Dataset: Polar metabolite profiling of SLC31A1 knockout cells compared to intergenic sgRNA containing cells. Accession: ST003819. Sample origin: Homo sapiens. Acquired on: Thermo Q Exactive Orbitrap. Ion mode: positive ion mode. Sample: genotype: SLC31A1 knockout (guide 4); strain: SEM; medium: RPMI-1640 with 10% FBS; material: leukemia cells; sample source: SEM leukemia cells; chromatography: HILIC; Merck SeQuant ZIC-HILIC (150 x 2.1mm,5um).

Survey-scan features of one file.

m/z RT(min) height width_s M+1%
129.066 5.14 8.0e6 13 6
183.076 5.22 1.3e7 20 9
140.107 5.22 3.9e6 34 9
378.968 5.26 4.2e6 62 -
413.994 5.26 3.2e6 34 -
124.087 5.28 3.3e6 5 -
414.005 5.30 2.1e8 63 17
809.976 5.30 3.0e7 63 36
256.093 5.34 4.2e6 7 9
129.066 5.34 3.9e6 7 -
353.116 5.34 2.4e6 7 17
173.092 5.35 3.1e8 5 -
155.081 5.35 2.2e7 5 -
197.092 5.35 4.3e6 7 9
154.050 5.35 2.7e6 7 7
227.102 5.37 4.3e6 8 11
184.060 5.37 3.2e6 7 10
258.097 5.37 2.7e6 10 11
241.082 5.37 2.6e6 8 12
127.050 5.37 2.5e6 8 -
213.087 5.37 2.5e6 9 -
118.086 5.39 3.3e6 7 -
112.039 5.39 3.1e6 6 -
275.076 5.39 2.9e6 9 15
120.065 5.39 2.8e6 17 -
188.092 5.39 2.3e6 18 10
173.092 5.41 4.1e8 9 8
155.081 5.41 2.9e7 9 7
137.071 5.41 9.1e6 7 8
134.081 5.41 3.7e6 7 6
214.071 5.41 3.3e6 16 11
174.090 5.41 2.8e6 13 8
216.086 5.43 4.0e6 19 11
294.154 5.43 3.5e6 11 15
173.084 5.45 3.1e6 11 -
92.110 5.47 2.4e6 5 -
111.055 5.49 2.6e7 14 6
129.066 5.49 1.5e7 13 5
134.081 5.49 4.0e6 9 5
83.060 5.49 3.1e6 14 -
